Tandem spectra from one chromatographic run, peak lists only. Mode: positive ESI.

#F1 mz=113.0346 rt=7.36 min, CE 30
> 50 %: 97.4278, 68.8753
10–50 %: 107.8129, 97.4225, 83.2025, 73.3461, 59.5720

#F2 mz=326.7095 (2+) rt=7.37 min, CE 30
> 50 %: 133.0859, 89.0598
10–50 %: 177.1121, 102.0675, 80.0547, 73.0289
≤ 10 %: 503.3055, 459.2798, 415.2537, 318.1960, 283.1743, 221.1384, 199.1253, 174.9921, 164.1044, 155.0991, 146.0936, 134.0893, 130.0863, 124.0807, 107.0703, 98.9841, 90.0630, 87.0442, 73.0652, 58.0419

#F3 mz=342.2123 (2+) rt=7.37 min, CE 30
> 50 %: 316.1805, 133.0859, 89.0598, 87.0441
10–50 %: 325.2235, 325.1871, 316.6819, 177.1120, 147.0652, 117.0909, 103.0753, 103.0389, 69.9852, 59.0497
≤ 10 %: 684.2666, 668.3250, 308.5848, 250.6757, 206.1156, 191.0910, 175.1325, 175.0972, 155.8491, 155.0989, 139.3160, 131.0705, 73.0291, 65.8533

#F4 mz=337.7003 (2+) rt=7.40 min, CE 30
> 50 %: 89.0598
10–50 %: 657.3699, 569.3127, 526.2925, 525.2888, 481.2610, 437.2359, 232.1309, 214.1075, 210.1151, 188.1035, 177.1127, 166.0898, 144.0770, 133.0859, 124.0753, 97.4222, 87.0441, 67.9893, 67.9853, 59.0497
≤ 10 %: 434.1947, 430.7531, 381.5864, 329.1895, 196.0974, 86.0968, 67.0160

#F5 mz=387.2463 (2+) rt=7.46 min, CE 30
> 50 %: 89.0598, 87.0442
10–50 %: 369.7271, 177.1123, 133.0859, 73.0289, 67.7897
≤ 10 %: 562.3441, 370.2277, 361.2148, 318.1954, 272.6697, 250.6578, 243.1518, 229.6508, 228.6437, 221.1382, 199.1253, 175.0963, 131.0704, 124.0809, 102.0675, 97.4222, 90.0631, 88.0477, 80.0547, 59.0499, 55.0674

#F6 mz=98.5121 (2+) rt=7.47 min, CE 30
> 50 %: 81.0701
10–50 %: 131.9742, 113.9636, 97.0098, 88.0043, 87.0044, 79.0546, 72.9377, 71.0497, 70.0730, 70.0657, 57.9354
≤ 10 %: 116.9722, 98.5121, 96.0093, 90.9479, 65.6628, 56.9429, 56.6337, 56.0502, 55.0548, 53.0394

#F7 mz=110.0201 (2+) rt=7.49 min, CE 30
> 50 %: 182.6554, 125.8834, 104.3807, 76.2504, 70.7494

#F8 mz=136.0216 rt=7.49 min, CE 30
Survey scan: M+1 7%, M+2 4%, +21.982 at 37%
> 50 %: 136.0215
10–50 %: 113.1757, 112.0569, 102.8490, 86.1883, 79.1905, 76.4661, 72.3655, 72.1640, 57.6522, 50.5794, 50.3373

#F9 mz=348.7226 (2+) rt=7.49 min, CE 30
> 50 %: 133.0857, 89.0597
10–50 %: 199.1249, 177.1120, 102.0675, 87.0442, 80.0548, 73.0288
≤ 10 %: 503.3054, 459.2770, 340.7105, 340.2097, 318.1960, 283.1755, 243.1511, 221.1391, 180.1015, 155.0997, 146.0937, 134.0894, 131.0698, 124.0806, 103.0390, 97.4271, 90.0629, 73.0652, 68.2367, 58.0419

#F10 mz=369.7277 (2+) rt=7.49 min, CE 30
> 50 %: 89.0597, 87.0441
10–50 %: 177.1121, 133.0858
≤ 10 %: 221.1384, 219.1229, 199.1249, 175.0964, 155.0982, 146.0943, 131.0702, 117.0912, 113.0596, 103.0387, 102.0675, 101.0597, 90.0548, 88.0475, 80.0547, 73.0653, 73.0287, 59.0498

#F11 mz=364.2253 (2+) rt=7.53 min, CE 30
> 50 %: 338.1932, 103.0389, 89.0597, 87.0441
10–50 %: 346.7073, 338.6945, 221.1389, 199.1247, 177.1120, 133.0858, 131.0702, 109.0573, 103.0755, 80.0546, 73.0288, 68.8947, 59.0497
≤ 10 %: 389.5110, 347.2022, 243.1510, 199.6256, 197.1093, 191.7236, 191.0896, 155.0992, 104.3125, 102.0673, 97.4260

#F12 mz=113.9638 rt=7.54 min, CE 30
> 50 %: 97.4276, 97.4222, 68.4466, 68.4426
10–50 %: 81.0002, 79.1349, 76.3937, 76.0041, 74.8813, 73.8631, 65.4811, 59.3724, 53.2426

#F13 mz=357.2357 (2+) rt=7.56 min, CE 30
> 50 %: 340.2092, 133.0858, 89.0597
10–50 %: 340.7109, 221.1384, 199.1252, 177.1120, 102.0675, 80.0547, 73.0288
≤ 10 %: 547.3314, 503.3059, 459.2798, 415.2527, 348.7226, 318.1963, 283.1750, 265.1641, 243.1514, 199.6269, 155.0989, 146.0936, 134.0892, 124.0805, 107.0702, 90.0630, 87.0441, 58.0419

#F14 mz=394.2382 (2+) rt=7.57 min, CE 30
> 50 %: 70.0656
10–50 %: 559.3234, 394.2402, 328.6900, 229.1546, 120.0808, 89.0597, 87.0441, 84.0810
≤ 10 %: 560.3273, 412.2551, 367.7117, 329.1948, 314.6936, 313.1873, 230.1594, 201.1234, 185.0926, 157.0973, 133.0864, 129.1022, 103.0388, 97.4228, 86.0967, 72.0812, 71.0691, 68.1805, 60.0450

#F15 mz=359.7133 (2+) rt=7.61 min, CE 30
> 50 %: 89.0598
10–50 %: 569.3151, 525.2881, 481.2613, 351.2007, 232.1290, 210.1161, 188.1028, 177.1122, 166.0903, 133.0859
≤ 10 %: 701.3942, 613.3387, 570.3187, 526.2919, 437.2376, 351.7025, 342.2157, 341.1474, 283.1750, 254.1423, 144.0769, 97.4231, 90.0630, 87.0443, 85.0286, 68.8004, 67.0160

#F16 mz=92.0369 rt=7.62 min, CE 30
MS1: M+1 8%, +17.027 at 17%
> 50 %: 89.0019, 68.3242
10–50 %: 64.1491, 55.0895, 52.0189

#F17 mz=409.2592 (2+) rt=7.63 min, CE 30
> 50 %: 89.0598, 87.0442
10–50 %: 391.7409, 177.1122, 133.0860, 73.0287
≤ 10 %: 676.2215, 606.3696, 547.3346, 520.3325, 392.2417, 250.6569, 243.1509, 228.6432, 221.1379, 219.1224, 199.1254, 175.0966, 131.0704, 124.0807, 113.0594, 103.0387, 102.0676, 97.4250, 88.0476, 80.0546, 68.2619, 59.0497

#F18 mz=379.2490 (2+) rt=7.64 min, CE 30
> 50 %: 362.2219, 133.0858, 89.0597
10–50 %: 362.7253, 221.1390, 177.1118, 102.0673, 87.0440, 80.0546, 73.0289, 68.3594
≤ 10 %: 677.5591, 598.8568, 548.0510, 547.3307, 497.6433, 473.9152, 370.7326, 340.2094, 265.1640, 243.1516, 199.6267, 199.1252, 155.0993, 124.0807, 106.2292, 97.4245, 90.0628

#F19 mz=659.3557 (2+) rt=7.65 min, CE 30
> 50 %: 659.3560, 229.1548
10–50 %: 1090.5562, 1089.5583, 985.5707, 493.2893, 376.2225, 333.1408, 228.0980, 226.1552, 175.0714, 157.0609, 147.0766, 129.1020
≤ 10 %: 986.5748, 942.4952, 757.4256, 700.4396, 650.3479, 472.2924, 315.1290, 268.1287, 246.1085, 230.1586, 185.0921, 181.0966, 159.0762, 120.0808

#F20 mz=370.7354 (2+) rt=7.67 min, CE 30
> 50 %: 133.0859, 89.0598
10–50 %: 362.2225, 221.1387, 199.1255, 177.1121, 101.0597, 87.0442, 80.0547, 73.0289
≤ 10 %: 547.3303, 503.3073, 459.2816, 243.1519, 155.0989, 147.0652, 134.0892, 131.0703, 129.0545, 124.0807, 107.0706, 103.0389, 102.0679, 97.4274, 91.0575, 90.0631, 67.7469, 58.0420

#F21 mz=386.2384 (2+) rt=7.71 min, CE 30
> 50 %: 360.2066, 103.0390, 89.0598, 87.0442
10–50 %: 368.7207, 360.7084, 221.1383, 177.1120, 133.0859, 131.0702, 73.0289, 67.8273, 59.0498
≤ 10 %: 369.2541, 369.2154, 361.2111, 199.1257, 191.0917, 175.0967, 155.0997, 153.0834, 147.0658, 109.0572, 103.0756, 102.0677, 97.4276, 97.4209, 80.0548

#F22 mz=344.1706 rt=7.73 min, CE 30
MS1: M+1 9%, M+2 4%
> 50 %: 327.2014, 89.0599, 87.0443, 86.0966
10–50 %: 83.9965, 73.0905, 72.0811, 70.0658

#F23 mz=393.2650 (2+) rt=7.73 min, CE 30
> 50 %: 133.0858, 89.0597
10–50 %: 740.4619, 723.4357, 177.1122, 103.0388, 97.4237, 87.0441, 68.2319
≤ 10 %: 772.6722, 724.4365, 571.5660, 451.6942, 385.4111, 221.1379, 208.5433, 193.2024, 175.0965, 151.0276, 150.0267, 149.0229, 134.0891, 131.0702, 90.0633, 88.0474, 73.0288, 70.0657, 57.0705

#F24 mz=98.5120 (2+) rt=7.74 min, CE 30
> 50 %: 81.0701
10–50 %: 131.9742, 113.9634, 97.0096, 90.9475, 88.0044, 87.0042, 79.0545, 72.9375, 57.9354, 55.0548
≤ 10 %: 189.8005, 98.5123, 93.9036, 71.0494, 70.8653, 70.0736, 70.0657, 62.4220, 57.0340, 56.9427, 55.9350, 54.9963

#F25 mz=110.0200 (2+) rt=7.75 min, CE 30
> 50 %: 118.0690, 76.0316, 71.4362

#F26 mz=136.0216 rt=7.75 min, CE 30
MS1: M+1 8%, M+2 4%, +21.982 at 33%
> 50 %: 136.0214, 68.2589
10–50 %: 106.7334, 97.4280, 97.4221, 81.4355, 80.4396, 77.8106, 55.4384, 51.9121

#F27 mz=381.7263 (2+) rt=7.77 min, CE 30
> 50 %: 89.0597
10–50 %: 613.3374, 569.3139, 525.2877, 373.2126, 232.1282, 210.1161, 188.1022, 182.0811, 177.1119, 166.0896, 164.0705, 133.0857, 87.0441
≤ 10 %: 657.3711, 614.3422, 570.3180, 526.2882, 481.2625, 373.7136, 364.2281, 337.1752, 144.0768, 131.0704, 124.0755, 90.0629, 70.0657, 67.0160

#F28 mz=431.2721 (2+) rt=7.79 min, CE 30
> 50 %: 89.0598, 87.0442
10–50 %: 414.2557, 413.7531, 177.1120, 133.0859, 73.0289, 67.8291
≤ 10 %: 562.3448, 415.2540, 362.2186, 272.6701, 250.6573, 243.1505, 229.6524, 228.6439, 221.1390, 199.1250, 175.0966, 131.0705, 113.0596, 102.0678, 97.4280, 97.4215, 88.0475, 80.0548, 73.0652, 67.8251

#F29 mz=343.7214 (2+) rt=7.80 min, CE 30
> 50 %: 86.0966
10–50 %: 573.3516, 474.2829, 343.7224, 239.1500, 185.1646, 159.0918, 72.0812, 68.2067
≤ 10 %: 574.3522, 555.3390, 475.2868, 415.3340, 325.1161, 320.7200, 301.1554, 298.1658, 256.1759, 240.9081, 213.1595, 132.1017, 130.0650, 123.0038, 112.0864, 97.4256, 87.0999, 85.0286, 70.0657

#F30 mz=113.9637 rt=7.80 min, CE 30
> 50 %: 97.4235, 68.2401
10–50 %: 102.1282, 93.8269, 90.6843, 75.4973

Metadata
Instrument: Thermo Scientific Q Exactive Plus
MassIVE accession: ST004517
